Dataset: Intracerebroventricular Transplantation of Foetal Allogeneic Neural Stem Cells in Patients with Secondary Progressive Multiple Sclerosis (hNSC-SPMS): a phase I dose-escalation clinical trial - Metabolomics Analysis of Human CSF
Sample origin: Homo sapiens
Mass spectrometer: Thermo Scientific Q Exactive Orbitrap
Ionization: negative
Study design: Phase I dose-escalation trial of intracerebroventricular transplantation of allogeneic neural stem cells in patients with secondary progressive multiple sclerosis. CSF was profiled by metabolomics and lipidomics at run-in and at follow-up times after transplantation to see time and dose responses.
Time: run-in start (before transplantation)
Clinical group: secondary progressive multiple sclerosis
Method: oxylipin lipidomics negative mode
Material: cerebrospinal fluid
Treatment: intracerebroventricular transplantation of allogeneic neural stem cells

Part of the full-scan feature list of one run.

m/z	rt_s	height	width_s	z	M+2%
445.2962	227	1.2e5	2	1	-
215.1285	227	4.6e4	29	-	-
315.1813	227	3.7e4	4	-	-
295.1542	227	2.4e4	7	-	-
343.2127	228	8.3e4	2	-	-
341.2335	228	3.2e4	5	-	-
327.1640	228	2.4e4	2	-	-
281.1758	228	2.4e4	4	-	-
223.3756	228	9.1e4	4	-	-
285.1345	229	1.4e5	3	1	-
431.2650	229	4.3e4	2	-	-
211.0607	229	3.4e4	3	-	-
401.2544	229	2.3e4	11	-	-
222.6833	230	3.7e4	6	-	-
116.9196	230	3.6e4	35	-	-
761.3549	230	3.4e4	5	1	-
411.0014	230	3.3e4	3	-	-
299.1864	230	2.7e4	5	-	-
411.2390	230	2.7e4	2	-	-
127.0386	230	2.6e4	2	-	-
249.1130	230	2.4e4	12	-	-
376.0243	230	7.8e4	2	-	-
377.0210	230	4.4e4	3	-	-
425.0535	230	8.7e4	2	1	49
365.0344	230	4.7e4	1	-	-
431.0328	231	2.3e5	3	1	18
389.0768	231	2.2e5	3	-	-
209.0666	231	1.8e5	3	-	-
150.9878	231	1.7e5	2	-	-
243.1965	231	1.1e5	3	1	-
285.5690	231	8.4e4	1	-	-
137.0265	231	7.3e4	3	-	-
381.9504	231	6.0e4	2	-	-
449.0435	231	5.2e4	2	1	-
435.0822	231	4.8e4	2	-	-
284.5668	231	4.5e4	1	-	-
495.2640	231	4.2e4	2	-	-
353.0405	231	3.6e4	2	-	-
168.9984	231	2.9e4	2	-	-
380.9491	231	2.9e4	2	-	-
